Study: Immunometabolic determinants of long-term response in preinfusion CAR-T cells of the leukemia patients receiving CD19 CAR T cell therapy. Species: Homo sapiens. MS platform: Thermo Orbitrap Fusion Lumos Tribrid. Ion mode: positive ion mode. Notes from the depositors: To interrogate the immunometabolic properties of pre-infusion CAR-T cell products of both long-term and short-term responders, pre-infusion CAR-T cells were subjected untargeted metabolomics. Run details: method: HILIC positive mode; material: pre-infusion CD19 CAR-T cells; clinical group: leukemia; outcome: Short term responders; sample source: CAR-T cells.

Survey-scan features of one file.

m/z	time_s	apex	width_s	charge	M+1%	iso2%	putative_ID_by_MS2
110.0712	2	2.1e6	2	-	-	-
113.0708	2	1.4e6	2	-	-	-
112.0505	2	1.2e6	5	-	-	-
122.0964	3	1.4e7	54	-	-	-	C8H12N+
136.0617	3	7.2e6	23	-	-	-	Adenine, C5H5N5 [M+H]+
101.0709	3	2.1e6	2	-	-	-
113.0708	4	3.3e6	2	-	-	-
95.0183	4	1.2e6	4	-	-	-
81.0446	5	4.1e6	6	-	-	-	C4H5N2+
93.0213	6	3.7e6	9	-	-	-
74.0964	7	1.9e7	7	-	-	-
97.0760	7	5.9e6	25	1	6	-	C5H9N2+
83.0603	7	3.9e6	7	1	5	-
113.0709	7	2.8e6	3	-	-	-	C5H9N2O+
110.0712	7	2.6e6	3	1	5	-
122.0713	7	2.0e6	4	-	-	-
95.0603	7	1.3e6	4	-	-	-
136.0869	7	1.2e6	2	-	-	-
85.0760	7	1.1e7	7	-	-	-	C4H9N2+
101.0709	7	2.1e6	5	-	-	-
113.0709	8	2.2e6	3	-	-	-	C5H9N2O+
74.0964	9	2.0e7	5	-	-	-
100.0756	9	2.7e6	7	-	-	-
99.0553	11	1.5e6	6	-	-	-
264.1595	13	1.6e6	48	-	-	-	C15H22NO3+
124.0869	14	7.7e6	5	-	-	-
100.0757	15	2.3e6	8	-	-	-
83.0603	16	2.3e6	8	-	-	-
93.0213	16	1.9e6	3	-	-	-
124.0869	17	1.7e7	9	-	-	-
98.0712	17	6.3e6	10	-	-	-
81.0447	17	2.3e6	3	-	-	-	C4H5N2+
83.0603	18	2.0e6	5	-	-	-
113.0709	18	1.8e6	9	1	7	-	C5H9N2O+
74.0964	19	2.2e7	4	-	-	-
210.9931	21	3.5e6	46	-	-	-
229.0038	24	2.1e6	46	-	-	-
100.0757	25	2.5e6	7	-	-	-
93.0213	25	1.4e6	6	-	-	-
85.0760	25	7.6e6	2	-	-	-	C4H9N2+
101.0709	25	1.7e6	3	-	-	-
110.0712	25	1.3e6	8	-	-	-	C5H8N3+
136.0617	26	4.4e6	23	-	-	-	Adenine, C5H5N5 [M+H]+
252.0197	26	1.0e7	46	-	-	-
74.0964	27	2.1e7	4	-	-	-
124.0869	28	1.3e7	2	-	-	-
85.0760	28	7.2e6	7	-	-	-	C4H9N2+
98.0712	28	6.2e6	2	-	-	-	C4H8N3+
113.0709	28	2.3e6	7	-	-	-	C5H9N2O+
99.0552	28	2.3e6	6	-	-	-	C4H7N2O+
74.0964	30	2.1e7	5	-	-	-
193.0019	31	1.7e6	46	-	-	-
124.0869	32	1.3e7	3	1	6	-
81.0447	32	2.0e6	3	-	-	-	C4H5N2+
98.0712	32	4.6e6	4	-	-	-	C4H8N3+
83.0603	32	2.5e6	13	-	-	-	C4H7N2+
74.0965	35	1.9e7	2	1	6	-
207.0175	36	1.7e6	45	-	-	-
124.0869	37	1.4e7	4	-	-	-
81.0447	37	2.0e6	2	-	-	-
113.0709	37	1.9e6	4	1	6	-	C5H9N2O+
99.0552	37	1.7e6	7	1	5	-	C4H7N2O+
81.0447	38	1.9e6	3	-	-	-	C4H5N2+
74.0965	39	2.1e7	4	-	-	-
83.0603	39	1.9e6	3	-	-	-	C4H7N2+
124.0869	43	8.9e6	3	-	-	-
98.0712	43	4.0e6	5	-	-	-	C4H8N3+
74.0965	44	2.0e7	4	-	-	-
100.0757	45	2.5e6	5	-	-	-
247.0939	45	1.2e6	14	1	16	-	C10H11N6O2+
113.0709	47	2.4e6	7	-	-	-
99.0552	47	2.3e6	8	-	-	-	C4H7N2O+
124.0869	47	1.6e7	2	-	-	-
98.0712	47	5.7e6	2	-	-	-	C4H8N3+
83.0603	47	2.3e6	7	-	-	-
81.0447	47	2.1e6	3	-	-	-	C4H5N2+
475.2972	47	1.5e6	2	1	30	-
110.0712	47	1.5e6	3	-	-	-	C5H8N3+
85.0760	48	8.3e6	3	-	-	-
101.0709	48	1.6e6	8	-	-	-
616.4784	49	1.1e7	3	1	38	8	C34H66NO8+
630.4940	49	6.1e6	3	1	36	8	C35H68NO8+
621.3105	49	3.5e6	3	1	33	6	C33H51O7P2+
610.1844	49	1.3e6	5	1	61	42
637.3055	50	2.3e7	4	1	34	8
654.3320	50	1.2e7	4	1	35	8
175.0155	50	1.7e6	4	-	-	-
455.3286	50	1.4e6	4	1	28	-
531.2742	51	2.2e6	4	1	34	-
420.3322	51	1.5e6	4	1	23	-
391.2845	51	1.2e6	6	1	25	-
251.0469	51	1.8e7	3	1	13	-
391.2035	51	6.1e6	3	1	26	4	Isodecyl diphenyl phosphate, C22H31O4P [M+H]+
590.4264	51	5.3e6	3	1	34	7
790.5307	51	2.4e6	4	1	50	15
163.0977	51	1.6e6	3	-	-	-
573.3999	51	1.5e6	3	1	37	-
576.4106	52	1.6e7	3	1	33	7	C30H58NO9+
85.0760	52	8.4e6	4	-	-	-	C4H9N2+
341.2686	52	4.7e6	3	1	21	-
776.5149	52	3.8e6	3	1	45	13
559.3842	52	3.5e6	3	1	28	8	C30H55O9+
429.2485	52	3.3e6	3	1	27	-	C22H37O8+
635.4893	52	1.9e6	3	2	60	-
762.4993	52	1.9e6	3	1	51	-
606.4685	52	1.7e6	3	2	61	-
97.0759	52	1.7e6	7	-	-	-	C5H9N2+
646.3798	52	1.6e6	3	1	44	-
664.5099	52	1.5e6	2	2	85	-
693.5308	52	1.5e6	3	2	65	-
110.0712	52	1.2e6	5	-	-	-	C5H8N3+
663.4536	52	1.2e6	5	1	45	-
399.2506	52	3.4e7	3	1	20	3	Tri(butoxyethyl)phosphate, C18H39O7P [M+H]+
446.2749	52	2.5e6	3	1	21	-
632.3642	52	2.1e6	3	1	31	-	C31H54NO12+
472.3399	52	2.1e6	2	1	30	-
359.2794	52	1.5e6	3	-	-	-
299.1621	52	1.5e6	3	-	-	-
545.3685	52	1.4e6	3	1	32	-
327.0783	52	1.4e6	3	-	-	-
577.4471	52	1.4e6	3	2	77	-
432.2593	53	1.1e7	3	1	22	4
562.3949	53	9.0e6	3	1	34	7	C29H56NO9+
415.2327	53	7.0e6	5	1	25	4	C21H35O8+
618.3484	53	1.3e6	3	1	29	-
124.0869	53	4.7e7	2	-	-	-
98.0712	53	1.5e7	2	-	-	-	C4H8N3+
81.0446	53	5.9e6	2	-	-	-
113.0708	53	5.6e6	2	-	-	-	C5H9N2O+
83.0603	53	5.2e6	2	-	-	-
99.0552	53	4.5e6	2	-	-	-	C4H7N2O+
752.5622	53	2.4e6	3	2	67	-
369.3516	53	2.0e6	2	-	-	-
140.0818	53	1.8e6	4	-	-	-
345.2636	53	1.7e6	3	1	21	-
781.5825	53	1.5e6	3	2	83	-
95.0603	53	1.2e6	5	-	-	-
317.1510	53	1.2e6	6	1	31	-
338.3418	54	1.3e7	5	1	25	3	FA 22:1 amide, C22H43NO [M+H]+
418.2437	54	1.0e7	4	1	19	4	C20H36NO8+
694.5202	54	3.7e6	3	2	82	-
401.2170	54	3.4e6	3	1	22	-
723.5411	54	2.7e6	3	2	84	-
607.4578	55	7.3e6	3	2	58	-
578.4367	55	6.4e6	3	2	58	-
636.4786	55	6.0e6	3	2	71	-
350.3266	55	5.3e6	2	1	19	-
226.1803	55	5.2e6	3	1	11	-	C13H24NO2+
665.4997	55	4.7e6	3	2	75	-
333.3001	55	3.4e6	3	1	14	108
209.1536	55	2.0e6	3	-	-	-
319.2844	55	1.7e6	3	-	-	-
244.1908	55	1.4e6	5	-	-	-
408.3685	55	1.3e6	3	1	28	-
352.3210	55	2.7e7	4	1	23	-
394.3526	55	7.5e6	3	1	19	-	C21H48NO5+
377.3261	55	4.5e6	3	1	22	-
549.4160	55	4.1e6	3	2	59	-
354.3367	55	3.9e6	3	1	25	-
520.3950	55	3.3e6	3	2	50	-
736.4475	55	1.8e6	3	1	43	-
336.3112	55	1.3e6	3	1	22	-
305.2689	55	1.3e6	3	-	-	-
322.2953	55	1.2e6	2	-	-	-
308.2797	55	1.2e6	3	-	-	-
430.3891	56	3.7e6	6	1	27	-	C25H52NO4+
380.3370	56	3.0e6	3	1	20	-
363.3106	56	2.3e6	4	1	19	-
366.3214	56	2.0e6	3	1	21	-
452.3947	56	1.7e6	4	1	29	-
291.2531	56	1.5e6	3	-	-	-
474.3097	56	1.5e6	5	1	24	-
438.3790	56	1.0e7	3	1	24	4	C23H52NO6+
228.1959	56	5.2e6	8	1	15	-	C13H26NO2+
536.3430	56	3.4e6	4	1	30	-
458.4204	56	3.1e6	6	1	28	-
421.3524	56	2.8e6	3	1	30	-
416.3523	56	2.4e6	3	1	25	-
313.2739	56	2.3e6	4	1	24	-
335.2794	56	2.2e6	3	-	-	-
324.2898	56	1.9e6	3	1	20	-
722.4317	56	1.9e6	3	1	30	-
349.2948	56	1.8e6	4	-	-	-
341.3050	56	1.7e6	2	-	-	-
518.3356	56	1.6e6	3	1	24	-
501.3060	56	1.2e6	4	1	28	-
213.1134	57	5.2e7	6	1	12	-	Chrysoidine G, C12H12N4 [M+H]+
424.3634	57	4.5e6	3	1	29	-
376.3057	57	3.5e6	3	1	22	-
439.1916	57	1.8e6	5	1	40	-
407.3367	57	1.5e6	3	-	-	-
406.1763	57	1.3e6	3	-	-	-
321.2637	57	1.3e6	3	-	-	-
331.2845	57	1.3e6	5	-	-	-
191.1795	57	1.2e6	5	-	-	-
355.2843	57	2.5e7	3	1	22	-	C21H39O4+
336.3262	57	1.5e7	3	1	22	-	C22H41NO [M+H]+
482.4050	57	1.0e7	3	1	28	6
122.0964	57	7.2e6	4	-	-	-	C8H12N+
396.3319	57	6.3e6	3	1	19	6
390.3214	57	5.8e6	3	1	21	-
373.2948	57	4.7e6	3	1	23	-
410.3478	57	4.2e6	3	1	21	-
296.2586	57	2.8e6	3	-	-	-
496.4208	57	2.3e6	3	1	30	-
319.2997	57	1.8e6	3	1	25	-
379.3053	57	1.6e6	3	-	-	-
393.3211	57	1.4e6	2	-	-	-
502.3740	57	1.3e6	3	1	28	-
123.0803	57	1.3e6	6	-	-	-
465.3786	57	1.3e6	3	-	-	-
338.2902	57	1.2e6	3	-	-	-
420.3320	58	5.8e6	3	1	21	-	C22H46NO6+
468.3894	58	4.9e6	3	1	25	-
522.3272	58	4.7e6	3	1	29	9
382.3163	58	3.2e6	3	1	22	26
343.1881	58	2.8e6	3	1	13	-
370.3315	58	1.9e6	5	1	25	-
225.1962	58	1.8e6	4	-	-	-
124.0869	59	2.3e7	2	-	-	-
464.3582	59	5.5e6	3	1	21	-
454.3739	59	4.6e6	3	1	26	-
81.0446	59	3.4e6	2	-	-	-
113.0708	59	3.2e6	2	-	-	-
99.0552	59	3.0e6	2	-	-	-
83.0603	59	2.9e6	2	-	-	-
327.2531	59	2.8e6	3	1	18	-
540.4470	59	2.2e6	3	1	33	-
368.3159	59	1.9e6	7	1	28	-
89.0597	59	1.4e6	7	-	-	-
308.2949	59	1.2e6	3	-	-	-
365.2896	59	1.2e6	2	-	-	-
415.2116	59	1.5e8	3	1	26	4
432.2381	59	4.5e7	3	1	27	4
119.0855	59	1.6e7	3	1	9	-
281.1384	59	6.3e6	3	1	16	-	C15H21O5+
440.3582	59	5.7e6	3	1	25	-
135.0804	59	4.1e6	4	1	9	-
488.3005	59	2.5e6	4	1	29	-
125.1073	59	1.9e6	5	-	-	-
295.1177	59	1.6e6	3	-	-	-
107.0855	59	1.4e6	4	-	-	-
240.1806	60	2.9e7	3	1	11	-
526.4312	60	6.4e6	5	1	29	-
473.2645	60	5.2e6	3	1	24	-
223.1541	60	4.0e6	3	-	-	-
508.3844	60	3.3e6	3	-	-	-
426.3426	60	3.2e6	3	1	28	-
91.0542	60	3.0e6	4	-	-	-
508.3114	60	2.4e6	3	-	-	-
118.0651	60	2.4e6	6	-	-	-
397.2009	60	1.6e6	3	1	19	-
350.3054	60	1.6e6	4	1	20	-
546.4001	60	1.5e6	3	-	-	-
387.1802	60	1.6e7	2	1	26	-
404.2068	60	7.2e6	2	-	-	-
484.3844	60	6.4e6	2	1	28	-
241.1085	60	6.0e6	3	1	15	-	C13H13N4O+
570.4573	60	5.5e6	2	1	32	10	C29H64NO9+
512.4156	60	4.4e6	3	1	31	-
498.4001	60	3.7e6	2	1	34	-
105.0698	60	2.5e6	3	-	-	-
331.1306	60	2.5e6	2	-	-	-
584.4731	60	2.2e6	2	1	40	-
590.4262	60	2.1e6	2	-	-	-
305.1961	60	2.0e6	2	-	-	-
404.2200	60	1.8e6	2	-	-	-
267.1228	60	1.3e6	2	-	-	-
437.1934	60	1.2e6	3	-	-	-
287.1854	60	1.2e6	2	-	-	-
387.1932	61	3.4e7	2	1	19	-
284.2068	61	1.1e7	2	1	14	-
528.4106	61	6.5e6	2	1	27	-
572.4367	61	5.2e6	2	1	27	-
614.4837	61	5.1e6	2	1	37	-
556.4417	61	4.4e6	3	1	34	-
600.4681	61	4.1e6	2	1	27	-
470.3688	61	4.1e6	2	-	-	-
542.4261	61	3.8e6	2	1	34	-
586.4526	61	3.3e6	2	1	30	-
616.4630	61	3.2e6	2	-	-	-
658.5100	61	3.1e6	2	1	43	-
339.2895	61	3.0e6	2	-	-	-
514.3950	61	3.0e6	2	-	-	-
644.4944	61	2.9e6	2	1	27	-
493.3536	61	2.7e6	2	-	-	-
515.3663	61	2.6e6	2	-	-	-
471.3403	61	2.6e6	2	-	-	-
628.4992	61	2.4e6	2	1	41	-
385.2738	61	2.2e6	2	1	33	-
702.5363	61	2.1e6	3	-	-	-
123.0804	61	2.0e6	3	-	-	-
558.4212	61	1.9e6	2	-	-	-
630.4785	61	1.8e6	2	-	-	-
449.3273	61	1.8e6	2	-	-	-
678.4787	61	1.4e6	2	-	-	-
688.5208	61	1.3e6	2	-	-	-
672.5259	61	1.3e6	3	-	-	-
552.4105	61	1.3e6	2	-	-	-
288.2535	61	1.3e6	2	-	-	-
361.2739	61	1.2e6	2	-	-	-
760.5846	62	6.9e7	3	1	45	10	PC 34:1, C42H82NO8P [M+H]+
786.5999	62	3.8e7	3	1	44	22	C44H85NO8P+
782.5692	62	3.5e7	3	1	49	-
784.5839	62	3.1e7	3	1	45	-
758.5695	62	2.7e7	3	1	44	-	C42H81NO8P+
794.6054	62	4.9e6	2	-	-	-	C46H84NO7P [M+H]+
734.5673	62	4.7e6	4	1	36	6
766.5744	62	4.1e6	3	1	46	-	PC O-36:5, C44H80NO7P [M+H]+
768.5897	62	3.9e6	2	1	43	29
750.5431	62	3.8e6	3	1	46	-	C43H77NO7P+
746.5678	62	3.2e6	3	1	49	16
746.6060	62	3.0e6	2	1	49	-
780.5536	62	2.7e6	2	1	48	-
756.5535	62	2.7e6	3	1	47	-
772.5846	62	2.3e6	2	1	39	-
437.1763	62	1.8e6	3	1	30	-
84.5090	62	1.8e6	2	-	-	-
774.5994	62	1.8e6	3	1	45	-
178.2859	62	1.8e6	3	-	-	-
792.5896	62	1.7e6	2	1	44	-
796.5836	62	1.6e6	2	1	47	-
577.5191	62	1.6e6	3	-	-	-
796.6192	62	1.5e6	2	-	-	-
752.5567	62	1.4e6	5	1	40	13
792.5542	62	1.2e6	3	-	-	-
744.5901	62	1.2e6	3	1	38	-
732.5536	63	1.4e7	3	1	44	-
724.5277	63	4.0e6	3	1	37	14	C41H75NO7P+
530.2340	63	3.2e6	3	1	34	-
706.5379	63	3.1e6	3	1	40	-	C38H76NO8P [M+H]+
768.5521	63	2.7e6	5	1	50	24
766.5361	63	1.8e6	3	1	35	-
184.0734	63	1.7e6	3	-	-	-
730.5381	63	1.3e6	3	1	39	-
326.3782	63	1.9e6	3	1	31	-
113.1072	63	1.2e6	3	-	-	-
298.3469	64	1.3e6	3	-	-	-
88.0755	64	1.2e6	2	-	-	-
202.2164	65	3.6e8	4	1	2	-
142.1589	65	5.0e6	4	-	-	-
403.4256	65	3.1e6	3	1	27	-
470.2588	65	4.4e6	6	1	41	-
650.4386	65	3.7e6	4	1	32	9	C33H65NO9P+
178.2831	65	2.5e6	4	-	-	-
256.2997	65	1.6e6	5	1	14	-
473.2644	65	1.5e6	6	-	-	-
74.0600	66	1.8e7	9	1	3	-
75.0439	66	3.4e6	4	-	-	-
214.2528	66	2.1e6	5	1	14	-
701.5588	66	1.7e6	8	-	-	-	C39H78N2O6P+
113.1072	66	1.3e6	12	-	-	-
186.2216	67	5.4e7	7	1	12	-	Tributylamine, C12H27N [M+H]+
703.5745	67	1.6e7	8	1	41	14
125.1072	67	4.0e6	6	-	-	-	C7H13N2+
130.1589	67	3.3e6	4	-	-	-
202.2074	67	1.4e6	5	-	-	-
83.0602	67	1.3e6	5	-	-	-
316.3210	67	1.2e6	5	1	22	-
178.2861	67	2.0e6	5	-	-	-
675.5432	68	1.3e6	8	1	49	-	C37H75N2O6P [M+H]+
372.2433	68	1.3e7	11	1	24	-
288.2898	68	1.5e6	8	1	19	-
443.2330	69	2.0e7	12	1	28	-	C28H31N2O3+
193.0019	69	1.6e6	15	-	-	-
207.0174	69	1.5e6	21	-	-	-
476.3064	69	1.3e6	11	1	27	-
74.0964	70	3.4e7	9	1	5	-
432.2803	70	1.7e6	9	-	-	-	C18H42NO10+
274.2741	70	1.6e6	11	1	20	-
337.1426	70	1.2e6	12	-	-	-
136.0617	70	4.0e6	8	-	-	-
83.0603	70	1.4e6	3	-	-	-
130.1589	71	1.1e7	5	1	10	-
88.0756	71	2.5e6	8	1	6	-
114.0912	71	2.0e6	8	-	-	-	C6H12NO+
158.1539	71	1.5e6	14	1	10	-
178.2858	72	1.4e6	4	-	-	-
74.0964	73	2.8e7	4	1	5	-
113.0708	73	7.5e6	2	-	-	-	C5H9N2O+
124.0869	73	7.0e6	2	-	-	-
98.0712	73	3.5e6	4	-	-	-	C4H8N3+
524.3710	73	2.3e6	4	1	38	-	LPC 18:0, C26H54NO7P [M+H]+
99.0552	73	1.6e6	5	-	-	-
138.0912	73	1.5e6	8	-	-	-
127.0865	73	1.3e6	5	-	-	-
83.0603	73	2.2e6	3	-	-	-
115.0865	73	1.2e6	25	-	-	-
247.0939	74	1.4e6	48	1	20	-	C10H11N6O2+
85.0759	74	2.1e6	4	-	-	-
358.2278	75	7.5e6	9	1	24	-	C24H28N3+
188.0931	75	2.6e6	14	1	10	-
83.0603	75	2.3e6	7	-	-	-
388.2542	75	2.2e6	10	1	21	-	C16H38NO9+
344.2280	75	1.7e6	9	1	14	-
139.1229	75	1.7e6	5	-	-	-
239.1490	75	1.6e6	13	-	-	-
344.2122	75	1.3e6	2	-	-	-
264.1595	76	1.9e6	124	1	19	-	C15H22NO3+
114.0912	79	2.0e6	9	-	-	-	C6H12NO+
